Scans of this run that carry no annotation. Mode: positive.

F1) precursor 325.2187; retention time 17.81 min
[88.1130 100; 127.0862 8; 181.0616 11; 196.1434 10; 204.9438 8; 208.1716 14; 220.9650 8; 223.1057 18; 224.1028 10; 224.1758 6; 238.1523 25; 242.1470 7; 242.1864 18; 266.1862 7; 280.1043 6; 283.1649 7; 283.1818 8; 308.2578 7]

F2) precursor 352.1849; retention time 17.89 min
[84.0829 15; 88.1148 20; 100.1145 16; 127.0863 19; 197.1276 20; 204.9418 13; 223.1028 23; 251.1189 11; 251.1357 13; 253.1592 15; 265.1601 11; 268.1460 27; 269.1614 31; 279.0918 100; 279.1045 34; 289.9169 12; 310.1868 15; 317.1644 12]

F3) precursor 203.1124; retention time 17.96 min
[82.9999 100; 100.1106 8; 101.0098 95; 101.9556 6; 102.0881 13; 142.9412 5; 143.0202 62; 143.0563 86; 173.1152 25; 186.0917 9; 186.1183 22; 190.0341 12; 203.1130 37]

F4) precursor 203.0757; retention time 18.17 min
[82.9994 98; 98.1028 4; 101.0094 70; 101.9507 4; 102.0909 5; 125.0256 9; 143.0192 30; 143.0555 100; 146.0720 5; 161.0643 5; 161.0970 8; 185.0852 8; 203.0722 10]

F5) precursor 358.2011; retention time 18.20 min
[98.9763 4; 256.9637 100; 297.9906 4; 317.0209 5; 341.0948 74; 358.1991 11]

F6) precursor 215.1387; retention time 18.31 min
[89.0373 15; 98.9739 12; 112.9216 41; 113.0343 16; 113.9504 100; 127.0849 12; 128.0837 19; 131.0824 34; 131.9620 14; 153.0819 12; 154.9327 83; 154.9763 84; 172.9440 17; 173.0965 15; 173.1258 73; 196.9449 32; 198.0963 22; 198.1311 20]

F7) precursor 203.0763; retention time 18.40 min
[60.0480 4; 82.9990 100; 85.0003 5; 101.0090 77; 101.9484 5; 111.0063 4; 125.0291 4; 143.0187 27; 143.0353 4; 143.0560 85; 161.0954 10; 161.9661 5; 162.0054 4; 203.0788 11]

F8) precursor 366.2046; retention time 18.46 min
[88.1129 27; 100.1128 4; 181.0636 7; 201.0447 13; 223.1068 16; 264.9514 4; 265.1245 8; 279.0913 100; 282.1805 13; 283.1412 5; 283.1733 6; 324.1889 8; 366.2047 80]

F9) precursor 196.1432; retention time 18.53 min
[54.9402 9; 69.9620 4; 71.9397 5; 85.0417 4; 112.0527 23; 113.9512 52; 137.0664 10; 151.9222 8; 154.0986 36; 154.9769 68; 179.0930 5; 179.1129 7; 179.1337 3; 196.1450 100]

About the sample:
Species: Homo sapiens
Material: plasma
Clinical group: scleroderma with PAH
Method: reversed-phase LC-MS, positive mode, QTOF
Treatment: peak exercise
Title: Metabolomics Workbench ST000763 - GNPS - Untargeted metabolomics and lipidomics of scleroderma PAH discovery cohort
